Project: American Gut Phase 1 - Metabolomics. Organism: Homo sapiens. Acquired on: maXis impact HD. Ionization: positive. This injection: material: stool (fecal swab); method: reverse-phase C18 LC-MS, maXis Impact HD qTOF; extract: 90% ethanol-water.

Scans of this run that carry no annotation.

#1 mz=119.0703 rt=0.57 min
100.0402:100

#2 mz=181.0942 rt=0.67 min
181.0971:100 170.1142:4 164.0717:5 163.0867:31 142.9662:3 136.0748:6 135.1160:3 135.0991:3 119.0671:4 97.9918:3

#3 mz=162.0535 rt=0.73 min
162.0563:100 151.0340:6 144.0414:10 143.9943:7 142.9631:7 140.0441:9 139.9801:5 117.9583:6 113.9670:5 82.0652:5

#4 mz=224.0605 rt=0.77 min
220.0540:9 211.9519:7 205.1005:6 181.9016:9 178.0896:13 162.0555:100 144.0439:10 136.0367:6 134.0567:7 116.0511:9

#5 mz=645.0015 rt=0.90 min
645.0081:100 582.3718:93 470.5360:98 451.9164:61 418.9345:51 412.8142:51 399.1449:54 368.9453:49 297.0376:49 235.0437:59

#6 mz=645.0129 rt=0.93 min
571.0341:68 539.9838:86 477.9054:75 467.2664:79 442.5079:71 421.9294:96 369.0059:89 263.9883:100 222.9872:96

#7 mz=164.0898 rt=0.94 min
164.0935:80 123.0623:7 121.0520:6 120.0804:100 119.0705:4 118.9418:4

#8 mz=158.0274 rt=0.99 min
158.0263:100 153.9526:8 132.0311:6 129.9817:5 125.0362:7 125.0012:14 112.9935:7 112.0739:7 106.9939:12 84.0457:7

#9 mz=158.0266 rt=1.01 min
158.0259:100 140.0695:16 134.9909:6 125.0023:23 113.0790:7 113.0260:12 106.9901:16 100.0760:8 85.9541:10

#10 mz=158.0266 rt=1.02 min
158.0257:100 155.9971:6 151.9797:5 134.0124:5 133.9606:8 125.0019:8 112.0711:6 107.9937:4 98.0535:4 97.9633:5

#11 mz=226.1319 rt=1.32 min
210.1029:13 209.1017:100 192.0413:9 163.0965:39 161.0739:9 133.0867:11 115.0798:9 107.0710:17 103.0373:11 87.0438:12

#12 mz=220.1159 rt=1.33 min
220.1163:100 218.0946:7 202.1074:17 184.0948:16 174.1181:8 158.1217:7 135.0430:7 124.0766:17 90.0558:14 87.0430:9

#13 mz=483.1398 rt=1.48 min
483.1383:67 438.4978:11 395.9785:8 383.9362:9 350.9106:7 315.0904:9 258.0036:8 254.0694:11 253.0656:100 175.1348:9

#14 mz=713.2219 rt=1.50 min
713.2217:38 514.8668:12 510.5879:13 484.1555:19 483.1541:41 405.9919:10 360.9628:11 354.9294:11 324.9275:10 253.0664:100

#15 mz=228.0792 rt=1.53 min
211.1087:42 210.1067:100 192.0954:42 181.9469:37 172.0897:31 167.0679:26 164.0952:52 163.9385:29 133.0788:23 114.9730:22

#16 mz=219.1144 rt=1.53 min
217.1015:100 212.9525:16 208.0479:18 197.9970:18 154.0843:13 134.9575:20 100.0742:20

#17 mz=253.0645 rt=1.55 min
253.0650:100 234.9505:20 208.0625:9 185.0714:9 184.0998:9 165.0569:10 147.0196:9 140.0395:15 95.0853:10 95.0469:9

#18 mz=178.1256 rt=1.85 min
166.0450:23 149.0106:38 132.0431:22 119.0482:100 91.0544:55

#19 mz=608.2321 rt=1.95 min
496.6768:27 409.1865:19 403.1350:20 206.1011:26 204.0847:19 188.0920:100 170.0805:40 168.0659:43 138.0555:73 126.0535:19

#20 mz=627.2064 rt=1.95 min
624.0306:100 623.0367:15 559.0281:10 542.0086:13 403.1404:10 376.1026:10 257.0501:9 248.0405:18 176.0264:9 139.0657:12

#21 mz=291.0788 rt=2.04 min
291.0796:46 289.1750:3 289.0885:100 221.0719:2 195.0532:5 177.0395:2 159.0354:3 144.1002:3

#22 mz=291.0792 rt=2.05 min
291.0817:48 289.0889:100 231.0808:6 221.0732:3 207.0460:2 195.0509:3 133.0141:2

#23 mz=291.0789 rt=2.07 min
291.0793:35 289.0889:100 265.0945:3 251.0820:3 232.0900:2 231.0836:11 221.0703:5 195.0524:3

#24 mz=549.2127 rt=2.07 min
298.0967:13 297.0917:100 275.1086:15

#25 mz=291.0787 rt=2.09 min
291.0801:35 289.0886:100 232.0872:2 231.0834:10 221.0658:2 207.0502:3 195.0511:3 177.0428:4 133.0171:2

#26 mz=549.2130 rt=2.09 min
299.0981:2 298.0954:11 297.0917:100 275.1102:11

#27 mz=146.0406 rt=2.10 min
146.0422:100 142.9765:4 142.0406:12 135.0497:20 134.0435:5 133.0316:23 126.0444:38 120.0277:4 113.0338:22 91.0230:6

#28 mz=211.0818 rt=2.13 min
211.0853:100 196.0555:17 195.1466:7 192.0327:7 165.0627:7 154.0598:24 126.0638:11 105.0309:7 96.0436:7 84.0806:8

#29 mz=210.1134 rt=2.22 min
210.1152:100 193.0863:12 174.1038:6 163.0757:7 155.0615:8 137.1094:9 133.0856:7 121.0696:6 110.0529:6 96.0434:13

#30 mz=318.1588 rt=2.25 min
318.1576:100 316.1418:92 310.0475:32 307.1587:36 260.0079:32 258.1333:42 231.1124:29 191.1169:34 182.0863:32 125.0536:36
